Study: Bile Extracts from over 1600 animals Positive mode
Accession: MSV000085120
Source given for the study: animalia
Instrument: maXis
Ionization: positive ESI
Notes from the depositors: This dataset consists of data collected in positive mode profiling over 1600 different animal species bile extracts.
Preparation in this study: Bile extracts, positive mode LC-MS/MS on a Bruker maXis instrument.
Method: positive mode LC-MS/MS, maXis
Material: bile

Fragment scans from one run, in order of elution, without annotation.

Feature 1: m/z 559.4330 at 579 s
<peaks>
[158.964:18]
[178.084:15]
[183.061:24]
[183.108:15]
[205.078:55]
[216.923:25]
[226.955:21]
[237.114:42]
[293.175:15]
[306.173:25]
[375.213:16]
[442.332:15]
[457.269:15]
[457.363:98]
[458.321:18]
[458.369:45]
[459.374:12]
[475.372:18]
[499.428:18]
[516.408:12]
[517.392:16]
[518.424:15]
[519.424:14]
[520.412:16]
[556.429:22]
[557.464:61]
[557.496:58]
[559.431:999]
</peaks>

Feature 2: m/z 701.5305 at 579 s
<peaks>
[158.968:8]
[226.955:23]
[362.920:6]
[575.400:9]
[698.515:6]
[698.571:9]
[699.476:10]
[699.517:13]
[699.537:12]
[699.586:12]
[701.532:999]
</peaks>

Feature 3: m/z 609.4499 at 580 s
<peaks>
[200.951:42]
[291.229:67]
[341.209:999]
[342.211:195]
[343.209:56]
[609.449:318]
</peaks>

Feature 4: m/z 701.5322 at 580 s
<peaks>
[226.951:23]
[365.135:9]
[375.221:8]
[575.400:6]
[645.368:7]
[698.543:6]
[699.511:13]
[699.561:10]
[699.587:11]
[701.529:999]
</peaks>

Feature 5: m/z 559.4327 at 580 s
<peaks>
[136.069:27]
[183.039:27]
[183.066:53]
[190.055:25]
[221.121:37]
[226.950:34]
[237.111:31]
[456.348:29]
[457.327:43]
[457.364:114]
[458.363:108]
[459.350:26]
[460.351:48]
[475.373:27]
[476.338:27]
[476.377:36]
[485.390:29]
[500.396:35]
[501.401:33]
[501.442:33]
[517.436:48]
[518.403:40]
[519.405:64]
[556.519:33]
[557.367:56]
[557.449:100]
[557.491:143]
[559.436:999]
</peaks>

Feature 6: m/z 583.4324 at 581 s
<peaks>
[124.114:22]
[158.968:21]
[177.058:21]
[237.116:19]
[258.152:20]
[331.143:70]
[333.178:29]
[334.270:19]
[375.192:18]
[375.217:19]
[485.282:34]
[485.356:119]
[486.365:30]
[526.404:25]
[527.368:64]
[529.375:67]
[530.381:18]
[538.444:19]
[541.453:22]
[543.377:27]
[544.337:19]
[580.455:31]
[580.510:27]
[581.336:24]
[581.401:80]
[581.465:176]
[581.566:35]
[583.431:999]
</peaks>

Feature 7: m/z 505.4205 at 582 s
<peaks>
[176.070:91]
[210.218:52]
[231.052:82]
[252.883:59]
[301.089:43]
[346.245:45]
[402.306:45]
[420.304:57]
[460.367:57]
[461.407:60]
[461.461:49]
[462.281:46]
[462.383:45]
[463.289:51]
[463.367:152]
[464.375:69]
[465.384:65]
[466.366:63]
[472.396:51]
[490.468:56]
[502.359:56]
[502.403:66]
[502.465:74]
[503.424:316]
[505.419:999]
</peaks>

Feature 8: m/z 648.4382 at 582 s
<peaks>
[158.968:141]
[193.074:90]
[209.112:112]
[223.134:100]
[283.271:104]
[293.147:113]
[295.105:117]
[309.165:96]
[337.112:167]
[363.240:96]
[365.135:153]
[375.215:477]
[376.209:160]
[489.377:95]
[491.404:108]
[505.321:102]
[511.408:162]
[563.425:95]
[577.458:102]
[581.500:118]
[605.417:96]
[645.453:443]
[645.512:999]
[645.626:151]
[646.497:700]
[646.550:395]
[646.597:210]
[648.444:455]
</peaks>

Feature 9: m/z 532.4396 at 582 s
<peaks>
[158.963:53]
[178.088:78]
[266.278:49]
[402.333:61]
[416.309:143]
[428.286:154]
[428.316:142]
[429.311:68]
[430.239:62]
[430.328:999]
[431.331:345]
[432.338:72]
[434.330:59]
[448.336:264]
[449.337:89]
[458.366:77]
[470.394:53]
[472.377:141]
[476.370:72]
[488.402:51]
[489.391:50]
[490.383:189]
[491.389:75]
[529.454:136]
[530.428:145]
[530.464:137]
[530.500:136]
[532.448:222]
</peaks>

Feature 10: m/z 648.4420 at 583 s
<peaks>
[193.077:84]
[195.101:93]
[226.940:96]
[251.121:87]
[265.167:92]
[335.235:78]
[337.111:112]
[375.211:442]
[376.216:103]
[377.225:79]
[433.361:125]
[447.375:79]
[511.383:84]
[563.468:101]
[577.461:129]
[578.483:97]
[581.442:109]
[591.427:96]
[605.437:113]
[615.463:82]
[644.516:79]
[645.415:154]
[645.502:999]
[646.352:102]
[646.481:512]
[646.535:452]
[646.634:123]
[648.444:557]
</peaks>

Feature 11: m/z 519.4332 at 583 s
<peaks>
[178.085:32]
[192.064:46]
[249.072:33]
[264.246:33]
[316.082:35]
[401.971:37]
[402.297:41]
[416.267:75]
[416.312:163]
[417.316:51]
[430.259:50]
[430.323:127]
[434.330:37]
[444.344:54]
[457.332:40]
[462.369:65]
[476.374:86]
[477.392:776]
[478.333:121]
[478.396:122]
[479.388:41]
[480.359:33]
[516.438:79]
[517.293:36]
[517.332:57]
[517.419:157]
[517.460:301]
[519.432:999]
</peaks>

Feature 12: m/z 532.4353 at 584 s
<peaks>
[158.967:62]
[200.953:72]
[226.960:79]
[416.305:178]
[417.321:70]
[428.307:494]
[429.313:159]
[430.331:999]
[431.329:269]
[432.343:100]
[434.319:104]
[444.342:124]
[448.346:297]
[449.348:91]
[458.356:102]
[470.345:62]
[470.397:66]
[470.446:71]
[472.343:62]
[472.380:77]
[476.386:69]
[488.365:128]
[489.386:110]
[490.376:133]
[491.405:119]
[529.465:126]
[529.507:113]
[530.465:207]
</peaks>

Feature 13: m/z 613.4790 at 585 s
<peaks>
[239.096:43]
[240.094:13]
[266.998:11]
[285.003:19]
[287.006:11]
[299.059:20]
[300.057:17]
[341.214:16]
[342.213:34]
[343.207:15]
[355.073:28]
[356.075:21]
[357.038:14]
[357.074:17]
[375.209:18]
[418.999:11]
[487.338:34]
[545.443:16]
[556.429:12]
[572.480:11]
[610.497:27]
[610.523:26]
[610.607:24]
[610.646:22]
[611.470:33]
[611.500:38]
[611.638:15]
[613.480:999]
</peaks>

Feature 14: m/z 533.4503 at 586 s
<peaks>
[158.965:66]
[192.069:46]
[226.950:68]
[416.317:138]
[428.311:144]
[429.323:109]
[430.330:999]
[431.284:84]
[431.335:357]
[432.273:54]
[432.357:56]
[444.346:198]
[445.348:95]
[448.344:295]
[449.349:97]
[458.352:70]
[470.402:54]
[472.379:199]
[473.380:74]
[476.372:205]
[477.380:86]
[488.375:61]
[490.381:205]
[491.404:73]
[530.468:107]
[531.340:59]
[531.446:301]
[531.479:199]
</peaks>

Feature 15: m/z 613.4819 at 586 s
<peaks>
[134.021:5]
[167.046:9]
[239.097:13]
[285.004:6]
[299.057:6]
[301.031:6]
[303.033:9]
[333.159:6]
[341.203:8]
[342.218:13]
[343.215:8]
[355.075:14]
[357.071:7]
[375.224:11]
[486.336:7]
[487.338:30]
[511.377:8]
[554.434:5]
[554.498:6]
[555.389:5]
[555.480:8]
[571.437:5]
[573.409:7]
[573.452:7]
[610.515:35]
[610.618:15]
[611.532:32]
[613.480:999]
</peaks>

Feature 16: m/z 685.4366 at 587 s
<peaks>
[683.523:16]
[685.435:999]
</peaks>

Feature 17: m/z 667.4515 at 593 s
<peaks>
[158.967:430]
[186.127:237]
[200.948:568]
[226.956:892]
[311.297:404]
[327.138:256]
[375.218:571]
[389.219:220]
[440.216:285]
[495.251:428]
[496.259:380]
[529.469:249]
[531.461:546]
[552.309:622]
[599.481:254]
[601.528:266]
[602.465:232]
[607.401:247]
[608.394:723]
[609.376:322]
[611.434:288]
[664.456:858]
[664.524:549]
[664.605:247]
[665.374:336]
[665.441:752]
[665.496:999]
[665.686:210]
</peaks>

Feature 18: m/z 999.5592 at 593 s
<peaks>
[226.948:90]
[337.103:999]
[337.197:92]
[338.103:156]
[685.433:103]
[686.438:42]
</peaks>

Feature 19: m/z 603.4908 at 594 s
<peaks>
[144.991:55]
[183.064:99]
[211.108:58]
[217.084:57]
[226.952:65]
[279.127:58]
[281.104:90]
[321.246:60]
[347.231:91]
[351.180:65]
[375.212:90]
[503.422:63]
[518.405:87]
[537.403:57]
[542.397:68]
[543.470:70]
[543.511:67]
[559.385:87]
[560.472:96]
[561.417:65]
[561.448:70]
[562.445:89]
[563.426:79]
[600.502:255]
[600.549:118]
[601.479:479]
[601.516:581]
[603.497:999]
</peaks>

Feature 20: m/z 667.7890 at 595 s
<peaks>
[135.006:136]
[193.088:147]
[200.959:228]
[226.948:999]
[270.974:157]
[325.155:157]
[373.190:157]
[375.209:392]
[495.267:169]
[496.262:297]
[496.297:252]
[531.426:138]
[531.468:160]
[552.330:523]
[599.470:188]
[603.469:198]
[603.585:169]
[608.362:278]
[614.469:148]
[634.533:145]
[664.535:267]
[664.657:195]
[664.692:186]
[664.979:167]
[665.501:754]
[665.561:471]
[665.992:186]
[667.782:785]
</peaks>

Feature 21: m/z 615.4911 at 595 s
<peaks>
[375.201:76]
[545.458:51]
[547.464:57]
[561.413:49]
[574.449:45]
[575.458:111]
[612.494:44]
[612.559:112]
[613.361:91]
[613.477:999]
[613.641:64]
[615.492:398]
</peaks>

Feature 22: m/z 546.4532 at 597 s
<peaks>
[150.058:53]
[178.089:154]
[205.047:76]
[237.109:73]
[416.342:97]
[428.305:54]
[430.320:169]
[431.334:104]
[444.346:999]
[445.348:222]
[446.342:47]
[449.352:66]
[462.343:183]
[463.357:136]
[486.392:111]
[487.402:99]
[490.383:55]
[491.394:57]
[502.430:47]
[503.341:45]
[503.413:52]
[504.395:280]
[505.412:171]
[543.462:87]
[543.507:147]
[544.475:240]
[544.523:97]
[546.459:289]
</peaks>

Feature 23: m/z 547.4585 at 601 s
<peaks>
[158.971:65]
[216.925:75]
[298.333:143]
[430.329:221]
[442.350:125]
[444.218:93]
[444.347:999]
[445.341:341]
[446.341:68]
[458.354:340]
[459.361:79]
[462.357:222]
[463.359:121]
[472.372:116]
[486.397:91]
[487.398:91]
[490.381:131]
[491.381:82]
[503.418:63]
[504.401:208]
[505.337:69]
[505.415:231]
[506.402:63]
[544.470:190]
[544.512:76]
[545.369:65]
[545.467:340]
[547.466:470]
</peaks>

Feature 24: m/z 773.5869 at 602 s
<peaks>
[158.964:53]
[178.090:21]
[197.079:22]
[216.920:22]
[226.948:196]
[227.949:22]
[251.098:22]
[335.135:23]
[337.094:35]
[362.930:35]
[365.133:51]
[375.216:34]
[430.914:33]
[463.469:22]
[568.409:22]
[569.437:30]
[570.415:22]
[570.460:27]
[641.499:29]
[703.517:23]
[706.499:26]
[770.573:23]
[771.369:22]
[771.505:46]
[771.565:61]
[771.604:79]
[771.697:40]
[773.591:999]
</peaks>

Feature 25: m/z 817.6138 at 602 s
<peaks>
[158.951:43]
[158.967:76]
[184.058:39]
[216.921:56]
[226.946:156]
[239.082:41]
[267.095:33]
[270.984:53]
[295.152:47]
[337.042:45]
[337.094:73]
[341.017:43]
[354.896:48]
[365.129:68]
[365.168:33]
[411.070:33]
[499.188:35]
[578.367:37]
[617.503:35]
[685.383:47]
[685.432:55]
[813.627:36]
[814.583:45]
[815.444:45]
[815.486:36]
[815.566:39]
[815.619:81]
[817.614:999]
</peaks>

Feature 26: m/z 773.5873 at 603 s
<peaks>
[158.968:48]
[200.953:11]
[221.190:10]
[225.063:11]
[226.949:169]
[227.128:9]
[227.957:16]
[255.117:13]
[294.924:9]
[294.950:11]
[307.182:11]
[336.921:11]
[337.104:15]
[362.926:21]
[367.023:12]
[375.191:21]
[375.206:24]
[488.400:11]
[569.499:9]
[703.607:10]
[769.559:9]
[769.631:17]
[770.257:12]
[770.549:16]
[770.594:13]
[771.526:24]
[771.563:35]
[773.587:999]
</peaks>

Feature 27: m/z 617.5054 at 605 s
<peaks>
[226.960:83]
[265.139:100]
[267.170:161]
[279.071:121]
[281.128:86]
[320.222:86]
[333.245:112]
[338.097:126]
[361.266:268]
[362.273:75]
[375.188:135]
[459.419:75]
[492.315:73]
[539.993:106]
[557.525:112]
[561.409:85]
[573.459:89]
[575.459:207]
[576.442:74]
[576.475:80]
[597.525:75]
[614.495:193]
[614.544:426]
[615.384:106]
[615.413:144]
[615.472:398]
[615.527:999]
[615.619:86]
</peaks>

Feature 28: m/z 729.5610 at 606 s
<peaks>
[178.089:44]
[179.090:11]
[183.064:9]
[226.952:10]
[375.211:104]
[376.219:15]
[377.207:13]
[591.491:10]
[685.433:200]
[686.343:25]
[686.436:103]
[687.448:31]
[726.526:9]
[727.477:8]
[727.546:26]
[729.559:999]
</peaks>

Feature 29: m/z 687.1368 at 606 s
<peaks>
[375.209:56]
[685.284:45]
[685.435:999]
[685.535:379]
</peaks>

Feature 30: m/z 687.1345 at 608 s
<peaks>
[375.212:50]
[685.433:658]
[685.537:999]
</peaks>

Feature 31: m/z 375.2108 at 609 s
<peaks>
[277.104:44]
[319.153:123]
[320.154:32]
[331.149:153]
[332.150:34]
[333.166:480]
[334.164:45]
[373.194:152]
[375.211:999]
</peaks>

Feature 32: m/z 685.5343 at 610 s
<peaks>
[337.107:6]
[375.209:21]
[559.396:11]
[560.396:6]
[615.485:7]
[616.495:7]
[617.500:6]
[617.546:5]
[619.509:5]
[682.482:6]
[682.552:10]
[683.429:6]
[683.509:14]
[683.582:25]
[683.690:6]
[685.534:999]
</peaks>

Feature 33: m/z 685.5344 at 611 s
<peaks>
[337.100:9]
[375.211:14]
[559.394:8]
[617.497:8]
[682.560:9]
[683.533:21]
[683.583:14]
[685.533:999]
</peaks>

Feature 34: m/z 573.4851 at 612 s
<peaks>
[158.962:59]
[178.091:106]
[218.920:77]
[226.954:70]
[231.060:132]
[260.163:62]
[472.381:160]
[473.374:105]
[486.386:88]
[490.393:70]
[491.373:73]
[500.384:76]
[500.420:97]
[514.445:81]
[515.433:85]
[518.404:80]
[529.429:60]
[531.422:109]
[532.418:150]
[533.436:88]
[539.476:61]
[570.435:72]
[570.502:95]
[570.592:71]
[571.337:79]
[571.449:139]
[571.500:377]
[573.485:999]
</peaks>

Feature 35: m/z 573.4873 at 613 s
<peaks>
[178.094:66]
[192.115:52]
[196.084:56]
[226.946:130]
[299.163:62]
[458.359:54]
[472.377:111]
[490.396:88]
[500.404:62]
[512.434:62]
[513.458:54]
[514.440:123]
[514.468:159]
[516.369:94]
[518.358:56]
[529.431:58]
[530.414:75]
[530.456:80]
[531.439:87]
[532.431:93]
[533.417:61]
[533.464:64]
[570.434:71]
[570.601:76]
[571.438:117]
[571.486:272]
[571.595:68]
[573.484:999]
</peaks>

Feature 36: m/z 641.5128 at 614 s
<peaks>
[102.924:9]
[163.143:7]
[200.957:8]
[216.928:8]
[226.958:8]
[228.949:7]
[231.062:8]
[283.262:9]
[311.248:10]
[311.296:6]
[365.137:42]
[375.174:9]
[375.222:17]
[515.373:20]
[516.379:7]
[542.428:10]
[580.442:7]
[584.470:10]
[637.551:8]
[638.445:8]
[638.552:27]
[638.663:7]
[639.324:10]
[639.416:14]
[639.523:31]
[639.570:22]
[639.662:10]
[641.513:999]
</peaks>

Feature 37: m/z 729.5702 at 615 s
<peaks>
[178.089:111]
[179.084:27]
[183.061:46]
[223.095:25]
[365.134:32]
[375.136:40]
[375.218:475]
[376.168:24]
[376.216:96]
[377.222:30]
[487.418:24]
[591.493:176]
[592.450:36]
[592.511:64]
[593.461:33]
[593.509:24]
[667.562:33]
[685.434:293]
[686.232:27]
[686.441:192]
[687.409:40]
[687.456:81]
[726.384:25]
[726.570:69]
[727.514:50]
[727.577:61]
[727.630:63]
[729.572:999]
</peaks>

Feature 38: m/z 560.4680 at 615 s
<peaks>
[178.093:117]
[226.949:94]
[444.329:175]
[445.342:89]
[456.340:128]
[457.344:99]
[458.300:183]
[458.364:999]
[459.361:309]
[462.354:136]
[463.349:77]
[472.350:77]
[476.328:146]
[476.377:186]
[477.349:104]
[500.421:161]
[501.410:111]
[504.406:87]
[506.415:83]
[516.407:82]
[518.424:175]
[519.432:84]
[557.486:139]
[557.544:99]
[558.468:114]
[558.503:157]
[558.556:99]
[560.465:330]
</peaks>

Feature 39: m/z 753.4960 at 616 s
<peaks>
[95.085:44]
[158.963:41]
[178.085:185]
[226.953:42]
[301.135:65]
[307.096:63]
[365.125:57]
[617.514:999]
[618.489:195]
[618.524:285]
[619.521:62]
[685.417:40]
[709.407:49]
[749.578:47]
[749.719:43]
[750.600:61]
[751.478:43]
[751.578:85]
[751.676:43]
</peaks>

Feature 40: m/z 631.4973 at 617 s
<peaks>
[135.002:75]
[148.051:82]
[158.965:584]
[207.068:58]
[223.105:57]
[226.914:98]
[226.952:999]
[237.112:118]
[291.191:54]
[375.189:134]
[376.197:55]
[487.388:93]
[488.450:58]
[503.458:71]
[563.414:52]
[571.488:70]
[571.551:94]
[587.499:67]
[589.444:436]
[590.449:139]
[590.502:57]
[591.435:58]
[628.481:147]
[628.569:214]
[628.645:75]
[629.466:276]
[629.519:466]
[629.551:511]
</peaks>

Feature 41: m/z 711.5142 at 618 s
<peaks>
[158.957:80]
[178.082:232]
[216.923:75]
[277.083:61]
[327.237:69]
[333.167:61]
[359.214:85]
[365.130:166]
[366.141:152]
[375.215:159]
[376.178:65]
[376.234:61]
[459.327:59]
[569.413:58]
[607.379:59]
[641.480:61]
[641.527:82]
[643.444:161]
[643.521:999]
[644.525:458]
[645.381:106]
[645.534:156]
[707.523:81]
[708.498:116]
[708.552:79]
[708.596:63]
[709.487:67]
[709.565:100]
</peaks>

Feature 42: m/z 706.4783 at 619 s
<peaks>
[158.959:78]
[200.953:105]
[216.916:87]
[221.113:59]
[226.950:999]
[227.957:112]
[294.938:153]
[338.111:64]
[362.891:60]
[362.928:127]
[365.132:705]
[366.105:69]
[366.142:109]
[375.213:64]
[430.924:148]
[569.420:59]
[639.502:95]
[641.510:68]
[643.548:54]
[663.471:68]
[703.425:67]
[703.535:313]
[704.401:66]
[704.468:66]
[704.515:92]
[704.594:112]
[704.659:76]
[704.714:71]
</peaks>

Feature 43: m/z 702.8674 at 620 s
<peaks>
[158.966:268]
[165.090:44]
[193.079:44]
[226.894:52]
[226.949:999]
[227.951:67]
[294.932:57]
[362.927:98]
[365.091:51]
[365.135:121]
[375.209:148]
[402.350:49]
[569.504:51]
[643.573:42]
[659.475:44]
[699.475:72]
[699.554:406]
[700.450:67]
[700.552:351]
[700.643:46]
[701.332:50]
</peaks>

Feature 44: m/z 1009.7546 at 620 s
<peaks>
[158.968:113]
[226.913:66]
[226.951:319]
[259.101:42]
[281.250:40]
[294.933:57]
[315.123:48]
[362.922:57]
[430.910:50]
[442.196:43]
[1006.274:49]
[1007.084:58]
[1009.755:999]
</peaks>

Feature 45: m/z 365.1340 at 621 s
<peaks>
[105.029:117]
[158.960:236]
[162.053:63]
[167.993:57]
[226.950:67]
[231.064:66]
[243.101:149]
[249.094:68]
[282.095:50]
[321.128:85]
[321.203:53]
[323.130:69]
[363.209:72]
[363.256:56]
[365.132:999]
</peaks>

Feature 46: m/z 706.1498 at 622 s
<peaks>
[152.066:65]
[158.969:305]
[178.091:70]
[200.950:115]
[226.953:999]
[227.955:150]
[228.954:82]
[294.945:204]
[337.094:69]
[337.365:64]
[351.219:87]
[362.915:186]
[365.132:964]
[366.140:274]
[375.209:105]
[430.910:66]
[519.412:67]
[573.447:70]
[637.528:113]
[660.449:66]
[702.543:107]
[702.624:124]
[703.516:248]
[703.554:247]
[703.623:183]
[704.466:136]
[704.550:332]
[704.602:245]
</peaks>

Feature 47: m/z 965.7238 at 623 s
<peaks>
[158.948:47]
[158.967:111]
[226.951:261]
[227.959:43]
[243.954:40]
[312.013:56]
[336.925:57]
[353.048:43]
[354.898:51]
[362.933:68]
[375.188:51]
[375.226:73]
[378.923:48]
[502.453:45]
[965.729:999]
</peaks>

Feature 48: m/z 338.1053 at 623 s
<peaks>
[123.120:263]
[135.008:407]
[135.117:447]
[194.128:252]
[205.039:311]
[253.065:371]
[295.095:481]
[295.146:999]
[297.124:195]
[336.181:246]
[338.108:959]
</peaks>

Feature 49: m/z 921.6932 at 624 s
<peaks>
[135.120:45]
[158.966:61]
[200.951:37]
[216.919:46]
[226.945:309]
[231.080:37]
[265.118:46]
[294.944:37]
[301.095:36]
[310.930:35]
[354.902:42]
[362.916:45]
[365.137:42]
[375.212:55]
[430.909:46]
[431.242:39]
[571.451:37]
[647.527:41]
[648.446:38]
[851.745:46]
[853.729:38]
[855.581:53]
[918.675:36]
[919.583:53]
[919.657:54]
[921.698:999]
</peaks>

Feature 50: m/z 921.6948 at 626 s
<peaks>
[150.057:41]
[158.965:90]
[184.866:44]
[200.952:76]
[209.084:42]
[216.920:53]
[226.949:194]
[243.942:36]
[270.968:45]
[295.096:45]
[310.909:46]
[311.238:37]
[337.112:51]
[362.927:47]
[498.908:52]
[513.987:39]
[573.495:40]
[576.516:50]
[582.889:44]
[583.486:39]
[629.496:41]
[714.514:43]
[783.575:50]
[854.734:45]
[918.722:38]
[919.616:66]
[919.709:47]
[921.704:999]
</peaks>

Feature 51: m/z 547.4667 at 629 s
<peaks>
[100.069:123]
[198.121:114]
[205.016:179]
[205.036:197]
[216.919:168]
[221.222:134]
[274.944:103]
[279.122:123]
[280.283:133]
[292.287:165]
[298.339:150]
[308.352:120]
[437.258:103]
[505.418:130]
[544.447:109]
[545.332:136]
[545.390:280]
[545.449:319]
[545.490:506]
[547.462:999]
</peaks>
